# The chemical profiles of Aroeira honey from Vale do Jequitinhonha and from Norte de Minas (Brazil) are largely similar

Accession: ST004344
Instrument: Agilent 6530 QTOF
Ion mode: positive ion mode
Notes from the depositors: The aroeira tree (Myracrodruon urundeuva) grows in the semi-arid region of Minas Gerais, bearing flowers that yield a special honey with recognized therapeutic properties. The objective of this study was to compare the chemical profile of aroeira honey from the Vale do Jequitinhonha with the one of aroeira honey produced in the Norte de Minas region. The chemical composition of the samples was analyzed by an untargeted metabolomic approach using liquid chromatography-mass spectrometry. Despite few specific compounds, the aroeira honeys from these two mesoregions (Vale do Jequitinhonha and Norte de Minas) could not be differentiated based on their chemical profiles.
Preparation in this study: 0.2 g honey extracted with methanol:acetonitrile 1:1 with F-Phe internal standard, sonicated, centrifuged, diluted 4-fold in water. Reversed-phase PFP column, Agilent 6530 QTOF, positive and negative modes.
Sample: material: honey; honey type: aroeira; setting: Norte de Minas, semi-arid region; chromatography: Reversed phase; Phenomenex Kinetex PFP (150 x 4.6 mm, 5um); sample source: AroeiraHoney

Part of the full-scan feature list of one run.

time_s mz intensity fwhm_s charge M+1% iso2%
725 145.954 1.4e3 6 - - -
725 155.105 1.2e3 5 - - -
725 271.113 9.9e2 4 - - -
725 331.131 1.6e3 7 - - -
726 151.035 3.2e3 5 - - -
726 299.092 2.7e3 3 - - -
726 391.283 1.9e3 22 - - -
726 195.099 1.8e3 8 - - -
726 114.065 1.6e3 8 - - -
726 223.096 1.5e3 11 - - -
726 177.957 1.4e3 5 - - -
726 143.000 1.3e3 5 - - -
726 158.002 1.0e3 4 - - -
726 213.111 9.7e2 5 - - -
726 348.127 1.2e3 4 - - -
726 201.119 1.1e3 3 - - -
727 171.101 2.8e3 3 - - -
727 111.009 2.5e3 3 - - -
727 115.958 2.0e3 5 - - -
727 160.075 1.9e3 4 - - -
727 285.111 1.8e3 5 - - -
727 125.097 1.5e3 4 - - -
727 127.039 1.5e3 7 - - -
727 103.075 1.5e3 5 - - -
727 221.078 1.5e3 3 - - -
727 139.963 1.5e3 5 - - -
727 325.106 1.4e3 5 - - -
727 113.060 1.2e3 4 - - -
727 253.141 1.2e3 3 - - -
727 141.091 1.1e3 8 - - -
727 313.129 1.0e3 4 - - -
727 245.165 2.0e3 5 - - -
727 227.061 1.3e3 4 - - -
727 375.200 1.3e3 5 - - -
727 348.087 1.2e3 3 - - -
727 393.297 1.0e3 2 - - -
727 288.121 9.8e2 3 - - -
728 128.986 2.1e3 6 - - -
728 113.963 2.0e3 7 - - -
